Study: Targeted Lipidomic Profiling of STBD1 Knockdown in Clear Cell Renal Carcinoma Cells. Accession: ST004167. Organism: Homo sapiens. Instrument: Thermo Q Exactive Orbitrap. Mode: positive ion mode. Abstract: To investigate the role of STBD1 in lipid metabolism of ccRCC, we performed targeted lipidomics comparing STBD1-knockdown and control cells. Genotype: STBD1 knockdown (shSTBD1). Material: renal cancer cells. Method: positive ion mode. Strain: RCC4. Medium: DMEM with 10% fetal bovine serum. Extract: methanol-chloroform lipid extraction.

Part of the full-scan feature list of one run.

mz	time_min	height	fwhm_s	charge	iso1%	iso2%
879.6960	10.22	4.0e4	6	-	-	-
805.6628	10.22	4.0e4	16	-	-	-
271.1901	10.22	3.9e4	11	-	-	-
776.0802	10.22	3.9e4	10	-	-	-
1555.1889	10.22	2.9e4	12	-	-	-
836.5758	10.25	5.5e5	11	1	52	-
784.5597	10.25	4.8e5	11	1	55	25
804.5910	10.25	2.9e5	9	1	67	-
689.5120	10.25	1.7e5	6	1	56	-
684.5568	10.25	1.6e5	6	-	-	-
1265.8476	10.25	1.5e5	8	1	76	-
784.6223	10.25	1.2e5	28	1	48	-
826.5439	10.25	1.2e5	10	1	76	41
1132.7727	10.25	1.1e5	8	1	77	-
1287.8282	10.25	9.8e4	6	-	-	-
904.5622	10.25	9.4e4	10	-	-	-
1514.1866	10.25	8.3e4	10	1	105	54
830.5592	10.25	8.0e4	10	-	-	-
215.1277	10.25	3.9e4	31	-	-	-
676.5284	10.27	4.7e5	8	1	44	-
1154.7558	10.27	1.9e5	8	1	61	-
853.5649	10.27	1.2e5	9	-	-	-
698.5100	10.27	1.2e5	6	-	-	-
490.4467	10.27	5.3e4	33	-	-	-
756.5832	10.27	5.1e4	8	-	-	-
862.5917	10.30	1.3e5	8	1	35	-
814.5336	10.30	9.1e4	8	-	-	-
1492.2035	10.30	8.8e4	9	1	106	53
629.5514	10.30	7.5e4	11	-	-	-
277.2160	10.30	4.8e4	24	-	-	-
428.3850	10.30	4.3e4	27	-	-	-
725.5571	10.30	3.5e4	20	-	-	-
246.2427	10.30	3.3e4	28	-	-	-
792.5521	10.33	3.5e5	8	1	43	-
1492.1048	10.33	6.9e4	9	1	104	102
255.1953	10.33	5.2e4	42	-	-	-
314.2772	10.33	4.0e4	23	-	-	-
754.5352	10.35	1.8e5	9	1	53	-
1470.1246	10.35	1.7e5	8	1	60	49
364.2608	10.35	1.3e5	9	-	-	-
